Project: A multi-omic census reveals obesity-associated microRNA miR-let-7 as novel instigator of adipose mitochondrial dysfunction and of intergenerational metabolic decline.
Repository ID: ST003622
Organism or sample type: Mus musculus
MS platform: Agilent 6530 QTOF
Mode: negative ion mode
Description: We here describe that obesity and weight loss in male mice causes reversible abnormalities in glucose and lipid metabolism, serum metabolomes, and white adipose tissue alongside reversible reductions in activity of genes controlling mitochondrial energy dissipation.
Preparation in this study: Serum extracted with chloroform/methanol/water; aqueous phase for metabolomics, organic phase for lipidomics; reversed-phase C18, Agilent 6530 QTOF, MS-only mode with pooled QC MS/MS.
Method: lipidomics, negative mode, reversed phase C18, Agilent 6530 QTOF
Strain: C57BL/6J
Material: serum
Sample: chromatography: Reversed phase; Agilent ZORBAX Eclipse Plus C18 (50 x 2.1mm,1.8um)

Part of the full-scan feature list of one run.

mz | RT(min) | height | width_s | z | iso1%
224.024 | 3.78 | 2.7e3 | 185 | - | -
415.305 | 3.78 | 1.8e3 | 57 | 1 | 32
121.031 | 3.79 | 1.6e3 | 37 | - | -
794.559 | 3.79 | 1.4e3 | 4 | - | -
856.508 | 3.79 | 1.3e3 | 7 | - | -
311.165 | 3.79 | 1.3e3 | 5 | - | -
389.297 | 3.80 | 2.3e3 | 9 | - | -
227.128 | 3.80 | 1.9e3 | 5 | - | -
225.005 | 3.80 | 1.6e3 | 10 | - | -
645.506 | 3.81 | 2.7e3 | 5 | 1 | 52
155.005 | 3.81 | 1.5e3 | 9 | - | -
388.029 | 3.81 | 1.4e3 | 37 | - | -
792.579 | 3.81 | 2.2e3 | 5 | 1 | 58
855.502 | 3.81 | 2.1e3 | 11 | - | -
233.029 | 3.81 | 1.5e3 | 16 | - | -
644.489 | 3.81 | 1.4e3 | 13 | - | -
335.216 | 3.84 | 1.2e3 | 7 | - | -
219.005 | 3.84 | 1.1e3 | 27 | - | -
752.472 | 3.85 | 2.3e3 | 6 | 1 | 48
673.450 | 3.86 | 2.1e3 | 6 | 1 | 37
555.289 | 3.86 | 1.8e3 | 5 | 1 | 47
724.438 | 3.86 | 1.8e3 | 5 | - | -
181.070 | 3.86 | 1.5e3 | 34 | - | -
590.734 | 3.86 | 1.4e3 | 3 | - | -
807.503 | 3.89 | 3.0e3 | 6 | 1 | 53
209.004 | 3.89 | 1.3e3 | 29 | - | -
155.001 | 3.89 | 1.3e3 | 3 | - | -
831.505 | 3.89 | 1.3e3 | 24 | - | -
834.480 | 3.89 | 1.3e3 | 8 | 1 | 64
604.391 | 3.90 | 2.4e3 | 4 | 1 | 34
817.505 | 3.90 | 1.3e3 | 11 | - | -
195.087 | 3.90 | 1.3e3 | 6 | - | -
358.997 | 3.90 | 1.2e3 | 22 | - | -
685.394 | 3.91 | 1.1e3 | 6 | - | -
714.501 | 3.92 | 3.3e3 | 6 | 1 | 49
865.503 | 3.92 | 1.1e3 | 7 | - | -
456.994 | 3.93 | 1.6e3 | 36 | - | -
657.359 | 3.93 | 1.3e3 | 5 | - | -
221.006 | 3.93 | 1.2e3 | 6 | - | -
606.363 | 3.94 | 1.7e3 | 5 | - | -
383.317 | 3.95 | 1.1e3 | 9 | - | -
738.506 | 3.95 | 2.9e3 | 9 | 1 | 51
359.294 | 3.95 | 2.1e3 | 5 | 1 | 36
762.509 | 3.95 | 2.0e3 | 5 | - | -
638.479 | 3.95 | 1.4e3 | 7 | 1 | 57
197.051 | 3.97 | 1.7e3 | 11 | - | -
225.008 | 3.97 | 1.3e3 | 4 | - | -
633.033 | 3.98 | 2.0e3 | 31 | - | -
300.010 | 3.98 | 1.3e3 | 36 | - | -
475.211 | 3.98 | 1.2e3 | 5 | - | -
146.971 | 3.98 | 1.1e3 | 5 | - | -
283.038 | 3.99 | 1.2e3 | 4 | - | -
374.995 | 4.00 | 1.6e3 | 17 | - | -
715.035 | 4.00 | 1.1e3 | 22 | - | -
621.000 | 4.00 | 1.6e3 | 55 | - | -
538.997 | 4.00 | 1.5e3 | 44 | - | -
335.035 | 4.00 | 1.3e3 | 22 | - | -
901.543 | 4.01 | 1.9e3 | 6 | 1 | 56
815.550 | 4.01 | 1.4e3 | 6 | 1 | 76
155.000 | 4.02 | 1.4e3 | 7 | - | -
830.496 | 4.02 | 1.3e3 | 5 | - | -
401.133 | 4.02 | 1.2e3 | 15 | - | -
617.476 | 4.02 | 1.2e3 | 4 | - | -
340.126 | 4.02 | 1.2e3 | 19 | - | -
203.031 | 4.03 | 1.2e3 | 7 | - | -
627.017 | 4.04 | 2.6e3 | 77 | - | -
655.422 | 4.04 | 2.1e3 | 5 | - | -
158.938 | 4.05 | 1.1e3 | 14 | - | -
545.014 | 4.05 | 3.1e3 | 80 | - | -
761.553 | 4.05 | 2.2e3 | 5 | - | -
253.032 | 4.05 | 1.4e3 | 4 | - | -
464.014 | 4.05 | 1.1e3 | 25 | - | -
666.470 | 4.06 | 3.0e3 | 6 | - | -
763.557 | 4.06 | 2.2e3 | 4 | - | -
221.003 | 4.06 | 1.2e3 | 5 | - | -
203.027 | 4.06 | 1.1e3 | 3 | - | -
740.521 | 4.07 | 1.9e3 | 9 | 1 | 55
155.005 | 4.07 | 1.7e3 | 6 | - | -
997.523 | 4.08 | 1.5e3 | 6 | 1 | 55
1079.523 | 4.08 | 1.3e3 | 7 | 1 | 65
195.081 | 4.08 | 1.2e3 | 5 | - | -
217.122 | 4.09 | 1.7e3 | 13 | - | -
1081.697 | 4.09 | 1.7e3 | 6 | 1 | 70
233.027 | 4.09 | 1.3e3 | 7 | - | -
667.473 | 4.09 | 1.3e3 | 8 | - | -
719.487 | 4.09 | 1.1e3 | 4 | 1 | 64
113.071 | 4.10 | 3.1e3 | 26 | - | -
197.049 | 4.10 | 2.0e3 | 14 | - | -
605.478 | 4.10 | 1.8e3 | 7 | - | -
283.033 | 4.10 | 1.6e3 | 40 | - | -
789.528 | 4.10 | 1.4e3 | 7 | - | -
337.231 | 4.10 | 1.9e3 | 4 | - | -
113.990 | 4.10 | 1.6e3 | 12 | - | -
151.001 | 4.10 | 1.4e3 | 9 | - | -
658.505 | 4.10 | 1.2e3 | 7 | - | -
421.156 | 4.11 | 3.3e3 | 33 | - | -
335.294 | 4.11 | 2.3e3 | 6 | - | -
644.491 | 4.11 | 1.9e3 | 8 | - | -
686.518 | 4.12 | 3.0e3 | 6 | 1 | 48
788.522 | 4.12 | 2.2e3 | 8 | - | -
282.250 | 4.12 | 2.0e3 | 6 | - | -
397.226 | 4.12 | 1.7e3 | 15 | 1 | 37
234.976 | 4.12 | 1.1e3 | 24 | - | -
423.326 | 4.13 | 3.1e3 | 5 | 1 | 31
646.506 | 4.13 | 2.4e3 | 6 | 1 | 51
1037.492 | 4.13 | 2.3e3 | 5 | 1 | 52
291.200 | 4.13 | 2.0e3 | 5 | - | -
1185.528 | 4.13 | 1.6e3 | 7 | - | -
311.169 | 4.13 | 1.4e3 | 18 | - | -
1103.527 | 4.14 | 3.1e3 | 5 | 1 | 65
1119.493 | 4.14 | 2.0e3 | 5 | 1 | 63
1225.741 | 4.14 | 1.7e3 | 6 | 1 | 69
269.089 | 4.14 | 1.4e3 | 17 | - | -
431.177 | 4.14 | 1.2e3 | 9 | - | -
1201.500 | 4.14 | 1.1e3 | 6 | 1 | 78
918.609 | 4.14 | 2.1e3 | 5 | 1 | 71
401.137 | 4.14 | 1.6e3 | 2 | 1 | 38
894.580 | 4.14 | 1.1e3 | 5 | 1 | 55
963.523 | 4.15 | 1.6e3 | 6 | 1 | 67
1015.511 | 4.15 | 1.6e3 | 7 | 1 | 64
397.331 | 4.17 | 2.6e3 | 35 | - | -
718.545 | 4.17 | 2.5e3 | 5 | 1 | 49
795.522 | 4.18 | 1.5e3 | 10 | 1 | 59
223.140 | 4.19 | 1.4e3 | 4 | - | -
999.566 | 4.19 | 1.1e3 | 6 | - | -
819.525 | 4.19 | 1.7e3 | 6 | - | -
917.550 | 4.19 | 1.2e3 | 8 | - | -
941.535 | 4.20 | 3.4e3 | 14 | 1 | 55
1005.579 | 4.20 | 1.3e3 | 8 | 1 | 56
253.030 | 4.20 | 1.2e3 | 6 | - | -
101.019 | 4.20 | 1.2e3 | 8 | - | -
233.031 | 4.21 | 1.4e3 | 3 | - | -
559.438 | 4.22 | 1.3e3 | 6 | 1 | 51
375.181 | 4.22 | 1.3e3 | 15 | - | -
716.521 | 4.22 | 1.2e3 | 6 | - | -
383.346 | 4.22 | 1.1e3 | 8 | - | -
113.072 | 4.23 | 2.7e3 | 5 | - | -
234.978 | 4.23 | 1.2e3 | 10 | - | -
461.362 | 4.24 | 3.0e3 | 6 | - | -
462.367 | 4.24 | 2.1e3 | 5 | 1 | 39
950.611 | 4.24 | 1.3e3 | 7 | 1 | 66
809.520 | 4.24 | 1.2e3 | 6 | 1 | 73
101.005 | 4.24 | 2.0e3 | 7 | - | -
195.084 | 4.24 | 1.2e3 | 5 | - | -
422.136 | 4.25 | 2.3e3 | 35 | - | -
197.049 | 4.25 | 2.1e3 | 19 | - | -
337.227 | 4.25 | 2.1e3 | 4 | - | -
225.004 | 4.26 | 2.1e3 | 5 | - | -
430.156 | 4.26 | 1.7e3 | 34 | - | -
215.034 | 4.26 | 1.2e3 | 8 | - | -
1047.543 | 4.27 | 2.6e3 | 4 | 1 | 54
890.628 | 4.27 | 1.5e3 | 7 | - | -
294.181 | 4.27 | 1.3e3 | 13 | - | -
983.011 | 4.27 | 1.2e3 | 14 | - | -
827.512 | 4.27 | 1.1e3 | 6 | - | -
1129.541 | 4.28 | 1.7e3 | 7 | 1 | 60
423.146 | 4.28 | 1.7e3 | 46 | - | -
340.124 | 4.28 | 1.6e3 | 16 | - | -
269.086 | 4.28 | 1.5e3 | 4 | - | -
1145.511 | 4.28 | 1.4e3 | 6 | 1 | 68
862.545 | 4.29 | 1.7e3 | 10 | - | -
285.180 | 4.29 | 1.4e3 | 27 | - | -
1063.506 | 4.29 | 1.3e3 | 9 | 1 | 57
138.020 | 4.29 | 1.5e3 | 33 | - | -
146.975 | 4.29 | 1.2e3 | 4 | - | -
829.567 | 4.30 | 2.0e3 | 5 | 1 | 65
495.365 | 4.31 | 2.0e3 | 4 | - | -
712.533 | 4.31 | 1.6e3 | 8 | 1 | 49
911.568 | 4.31 | 1.5e3 | 6 | 1 | 66
779.588 | 4.31 | 1.5e3 | 8 | 1 | 54
613.482 | 4.31 | 1.5e3 | 4 | - | -
375.179 | 4.31 | 1.2e3 | 5 | - | -
421.156 | 4.32 | 3.3e3 | 20 | - | -
762.533 | 4.32 | 1.2e3 | 7 | - | -
499.171 | 4.33 | 3.2e3 | 49 | - | -
1063.687 | 4.33 | 2.9e3 | 6 | 1 | 77
113.988 | 4.33 | 2.3e3 | 28 | - | -
155.000 | 4.33 | 1.5e3 | 10 | - | -
769.505 | 4.33 | 1.4e3 | 5 | 1 | 49
337.231 | 4.34 | 1.7e3 | 4 | - | -
158.938 | 4.34 | 1.1e3 | 4 | - | -
358.998 | 4.34 | 1.4e3 | 20 | - | -
373.011 | 4.35 | 1.7e3 | 16 | - | -
403.121 | 4.35 | 1.4e3 | 24 | - | -
878.616 | 4.35 | 1.1e3 | 6 | - | -
847.537 | 4.36 | 3.0e3 | 8 | 1 | 67
101.020 | 4.36 | 1.5e3 | 3 | - | -
195.085 | 4.36 | 1.3e3 | 4 | - | -
101.000 | 4.37 | 2.2e3 | 17 | - | -
253.033 | 4.38 | 1.5e3 | 10 | - | -
269.250 | 4.38 | 1.2e3 | 4 | - | -
134.046 | 4.38 | 1.1e3 | 27 | - | -
917.539 | 4.39 | 2.0e3 | 6 | 1 | 48
423.142 | 4.40 | 1.7e3 | 16 | - | -
736.517 | 4.40 | 1.4e3 | 4 | - | -
482.150 | 4.40 | 1.4e3 | 36 | - | -
121.033 | 4.40 | 1.3e3 | 8 | - | -
422.139 | 4.41 | 2.0e3 | 10 | - | -
953.539 | 4.41 | 1.5e3 | 5 | 1 | 62
867.542 | 4.41 | 1.5e3 | 6 | 1 | 64
771.522 | 4.43 | 2.6e3 | 5 | 1 | 48
742.538 | 4.43 | 1.9e3 | 8 | 1 | 55
150.999 | 4.43 | 1.6e3 | 30 | - | -
721.501 | 4.43 | 1.3e3 | 6 | 1 | 47
160.977 | 4.43 | 1.3e3 | 7 | - | -
269.089 | 4.43 | 1.2e3 | 6 | - | -
715.035 | 4.43 | 1.2e3 | 19 | - | -
843.552 | 4.43 | 1.1e3 | 5 | - | -
160.975 | 4.43 | 1.1e3 | 50 | - | -
785.577 | 4.44 | 1.3e3 | 7 | - | -
766.538 | 4.45 | 2.2e3 | 11 | 1 | 68
709.019 | 4.45 | 1.7e3 | 77 | - | -
393.297 | 4.46 | 2.6e3 | 6 | - | -
633.034 | 4.46 | 1.6e3 | 23 | - | -
892.549 | 4.46 | 1.2e3 | 6 | 1 | 65
795.555 | 4.47 | 3.2e3 | 6 | 1 | 44
461.361 | 4.47 | 1.7e3 | 6 | 1 | 38
551.032 | 4.48 | 2.8e3 | 26 | 1 | 22
791.544 | 4.48 | 1.6e3 | 9 | 1 | 65
138.018 | 4.48 | 1.3e3 | 10 | - | -
337.229 | 4.48 | 1.7e3 | 15 | - | -
703.003 | 4.48 | 1.2e3 | 76 | - | -
101.020 | 4.48 | 1.2e3 | 6 | - | -
389.291 | 4.51 | 2.2e3 | 40 | - | -
130.944 | 4.51 | 1.7e3 | 76 | - | -
335.034 | 4.51 | 1.5e3 | 20 | - | -
913.582 | 4.52 | 3.2e3 | 5 | 1 | 70
870.550 | 4.52 | 2.4e3 | 7 | - | -
253.029 | 4.52 | 1.9e3 | 6 | - | -
983.014 | 4.52 | 1.1e3 | 14 | - | -
712.922 | 4.53 | 1.6e3 | 4 | 2 | 79
233.029 | 4.53 | 1.4e3 | 21 | - | -
203.031 | 4.53 | 1.2e3 | 2 | - | -
219.008 | 4.53 | 1.3e3 | 4 | - | -
483.139 | 4.53 | 1.1e3 | 11 | - | -
306.026 | 4.54 | 2.4e3 | 67 | - | -
234.975 | 4.54 | 1.4e3 | 8 | - | -
321.003 | 4.54 | 1.1e3 | 18 | - | -
291.008 | 4.55 | 2.7e3 | 27 | - | -
869.551 | 4.55 | 1.5e3 | 7 | - | -
419.312 | 4.56 | 2.6e3 | 5 | 1 | 29
373.011 | 4.56 | 1.8e3 | 11 | - | -
209.004 | 4.56 | 1.6e3 | 22 | - | -
696.540 | 4.56 | 1.3e3 | 9 | - | -
1171.595 | 4.56 | 1.1e3 | 6 | - | -
857.527 | 4.56 | 1.1e3 | 10 | - | -
224.025 | 4.57 | 2.7e3 | 20 | - | -
1001.572 | 4.57 | 2.2e3 | 5 | - | -
725.928 | 4.57 | 1.7e3 | 5 | 1 | 42
756.561 | 4.57 | 1.3e3 | 8 | - | -
846.573 | 4.57 | 1.3e3 | 6 | - | -
422.133 | 4.58 | 2.3e3 | 5 | - | -
225.005 | 4.58 | 2.1e3 | 15 | - | -
197.048 | 4.58 | 2.1e3 | 6 | - | -
155.001 | 4.58 | 2.0e3 | 4 | - | -
1083.574 | 4.58 | 1.9e3 | 4 | 1 | 57
543.443 | 4.58 | 1.6e3 | 5 | 1 | 43
739.535 | 4.58 | 1.5e3 | 7 | - | -
195.084 | 4.58 | 1.4e3 | 4 | - | -
521.381 | 4.58 | 1.2e3 | 7 | - | -
363.249 | 4.58 | 1.2e3 | 16 | - | -
819.540 | 4.58 | 1.1e3 | 7 | 1 | 69
919.571 | 4.58 | 2.9e3 | 5 | 1 | 67
1007.591 | 4.58 | 2.8e3 | 5 | 1 | 80
181.071 | 4.58 | 2.3e3 | 39 | - | -
1089.592 | 4.58 | 1.7e3 | 5 | - | -
475.211 | 4.58 | 1.6e3 | 39 | - | -
365.263 | 4.58 | 1.3e3 | 6 | - | -
179.057 | 4.59 | 2.0e3 | 42 | - | -
375.178 | 4.59 | 1.9e3 | 7 | - | -
461.364 | 4.59 | 1.6e3 | 4 | - | -
269.087 | 4.59 | 1.3e3 | 11 | - | -
284.265 | 4.59 | 1.3e3 | 12 | - | -
726.437 | 4.59 | 1.2e3 | 4 | - | -
737.536 | 4.60 | 2.5e3 | 5 | 1 | 60
269.093 | 4.60 | 1.4e3 | 4 | - | -
1002.575 | 4.60 | 1.3e3 | 6 | 1 | 45
253.034 | 4.60 | 1.3e3 | 3 | - | -
297.243 | 4.60 | 1.2e3 | 2 | - | -
89.024 | 4.61 | 2.6e3 | 39 | - | -
155.004 | 4.61 | 2.2e3 | 15 | - | -
1330.066 | 4.61 | 1.8e3 | 4 | 1 | 86
1025.559 | 4.61 | 1.7e3 | 4 | - | -
449.151 | 4.61 | 1.2e3 | 11 | - | -
1412.069 | 4.61 | 1.1e3 | 3 | 1 | 70
744.561 | 4.62 | 2.3e3 | 4 | 1 | 52
684.539 | 4.62 | 2.0e3 | 4 | 1 | 58
555.439 | 4.62 | 1.6e3 | 20 | - | -
798.536 | 4.63 | 1.8e3 | 6 | 1 | 68
481.388 | 4.63 | 1.4e3 | 7 | - | -
234.977 | 4.63 | 1.3e3 | 4 | - | -
411.348 | 4.63 | 1.3e3 | 29 | - | -
297.083 | 4.63 | 1.2e3 | 17 | - | -
1256.004 | 4.63 | 1.9e3 | 4 | 1 | 80
776.581 | 4.63 | 1.6e3 | 9 | - | -
1588.118 | 4.63 | 1.3e3 | 5 | 1 | 101
997.561 | 4.64 | 1.5e3 | 10 | - | -
454.118 | 4.65 | 2.0e3 | 16 | - | -
599.469 | 4.65 | 1.5e3 | 4 | 1 | 43
983.524 | 4.65 | 1.5e3 | 9 | - | -
455.110 | 4.65 | 1.1e3 | 7 | - | -
403.122 | 4.65 | 1.1e3 | 10 | - | -
1021.528 | 4.66 | 1.8e3 | 7 | 1 | 57
779.558 | 4.66 | 1.7e3 | 7 | 1 | 57
991.554 | 4.66 | 1.2e3 | 9 | 1 | 64
285.182 | 4.67 | 1.1e3 | 3 | - | -
1147.525 | 4.68 | 2.4e3 | 9 | 1 | 63
1131.558 | 4.68 | 3.4e3 | 9 | 1 | 67
753.539 | 4.69 | 1.6e3 | 13 | 1 | 67
284.268 | 4.70 | 1.5e3 | 7 | - | -
288.017 | 4.71 | 1.4e3 | 17 | - | -
764.543 | 4.72 | 2.7e3 | 8 | 1 | 54
777.554 | 4.72 | 2.4e3 | 7 | 1 | 46
817.564 | 4.72 | 1.7e3 | 6 | - | -
367.355 | 4.72 | 1.1e3 | 8 | - | -
979.575 | 4.72 | 1.4e3 | 15 | - | -
1213.562 | 4.72 | 1.4e3 | 9 | 1 | 63
239.097 | 4.73 | 2.6e3 | 6 | - | -
874.554 | 4.73 | 2.0e3 | 9 | - | -
660.513 | 4.73 | 1.5e3 | 8 | - | -
284.267 | 4.74 | 1.7e3 | 24 | - | -
718.553 | 4.74 | 1.5e3 | 8 | - | -
411.349 | 4.74 | 1.2e3 | 4 | - | -
367.358 | 4.75 | 1.2e3 | 9 | - | -
978.568 | 4.77 | 2.2e3 | 17 | - | -
423.143 | 4.77 | 1.8e3 | 2 | - | -
569.457 | 4.77 | 1.8e3 | 11 | - | -
741.528 | 4.77 | 1.3e3 | 7 | - | -
417.326 | 4.77 | 1.1e3 | 17 | - | -
796.554 | 4.77 | 3.2e3 | 8 | - | -
446.374 | 4.77 | 1.9e3 | 6 | - | -
655.525 | 4.77 | 1.8e3 | 8 | - | -
856.575 | 4.77 | 1.7e3 | 5 | 1 | 78
945.564 | 4.77 | 1.4e3 | 7 | - | -
421.156 | 4.78 | 3.0e3 | 11 | - | -
746.576 | 4.78 | 2.6e3 | 5 | 1 | 49
135.030 | 4.78 | 2.3e3 | 9 | - | -
403.125 | 4.78 | 1.6e3 | 4 | - | -
898.575 | 4.78 | 1.5e3 | 14 | - | -
581.447 | 4.78 | 1.3e3 | 11 | - | -
579.405 | 4.78 | 1.1e3 | 2 | - | -
284.036 | 4.78 | 1.1e3 | 5 | - | -
868.538 | 4.78 | 1.1e3 | 7 | - | -
758.599 | 4.78 | 1.1e3 | 5 | - | -
174.002 | 4.79 | 3.1e3 | 10 | - | -
837.550 | 4.79 | 2.3e3 | 5 | - | -
389.290 | 4.79 | 2.1e3 | 219 | - | -
101.933 | 4.79 | 1.7e3 | 8 | - | -
464.014 | 4.79 | 1.7e3 | 10 | - | -
539.371 | 4.79 | 1.6e3 | 8 | - | -
625.482 | 4.79 | 1.4e3 | 8 | 1 | 57
769.547 | 4.79 | 1.3e3 | 8 | - | -
844.562 | 4.79 | 1.1e3 | 7 | - | -
101.001 | 4.80 | 3.4e3 | 9 | - | -
482.150 | 4.80 | 3.3e3 | 7 | - | -
151.000 | 4.80 | 3.2e3 | 11 | - | -
198.027 | 4.80 | 2.1e3 | 4 | - | -
310.173 | 4.80 | 1.8e3 | 7 | - | -
283.107 | 4.80 | 1.7e3 | 6 | - | -
378.106 | 4.80 | 1.6e3 | 5 | - | -
1478.873 | 4.80 | 1.6e3 | 5 | 1 | 79
215.035 | 4.80 | 1.6e3 | 5 | - | -
321.211 | 4.80 | 1.5e3 | 6 | - | -
621.001 | 4.80 | 1.5e3 | 8 | - | -
236.976 | 4.80 | 1.3e3 | 7 | - | -
374.993 | 4.81 | 3.3e3 | 8 | - | -
276.992 | 4.81 | 3.0e3 | 9 | - | -
423.134 | 4.81 | 2.9e3 | 5 | - | -
373.011 | 4.81 | 2.9e3 | 8 | - | -
456.995 | 4.81 | 2.9e3 | 8 | - | -
224.032 | 4.81 | 2.8e3 | 4 | - | -
139.006 | 4.81 | 2.6e3 | 6 | - | -
359.187 | 4.81 | 2.6e3 | 8 | - | -
441.252 | 4.81 | 2.6e3 | 7 | - | -
160.061 | 4.81 | 2.5e3 | 7 | - | -
365.033 | 4.81 | 2.4e3 | 6 | - | -
363.250 | 4.81 | 2.3e3 | 54 | - | -
209.005 | 4.81 | 2.2e3 | 9 | - | -
377.096 | 4.81 | 2.1e3 | 6 | - | -
916.621 | 4.81 | 2.1e3 | 3 | - | -
297.147 | 4.81 | 1.9e3 | 7 | - | -
197.963 | 4.81 | 1.9e3 | 11 | - | -
105.018 | 4.81 | 1.8e3 | 8 | - | -
158.938 | 4.81 | 1.8e3 | 9 | - | -
202.033 | 4.81 | 1.7e3 | 11 | - | -
292.031 | 4.81 | 1.7e3 | 2 | - | -
169.014 | 4.81 | 1.7e3 | 7 | - | -
212.095 | 4.81 | 1.7e3 | 10 | - | -
203.029 | 4.81 | 1.6e3 | 27 | - | -
202.072 | 4.81 | 1.6e3 | 9 | - | -
431.162 | 4.81 | 1.5e3 | 8 | - | -
425.256 | 4.81 | 1.4e3 | 8 | - | -
913.713 | 4.81 | 1.4e3 | 3 | - | -
521.379 | 4.81 | 1.3e3 | 5 | - | -
455.013 | 4.81 | 1.2e3 | 6 | - | -
261.060 | 4.81 | 1.2e3 | 4 | - | -
110.975 | 4.81 | 1.1e3 | 4 | - | -
325.182 | 4.82 | 3.1e3 | 6 | - | -
297.085 | 4.82 | 3.1e3 | 8 | - | -
387.217 | 4.82 | 2.9e3 | 8 | - | -
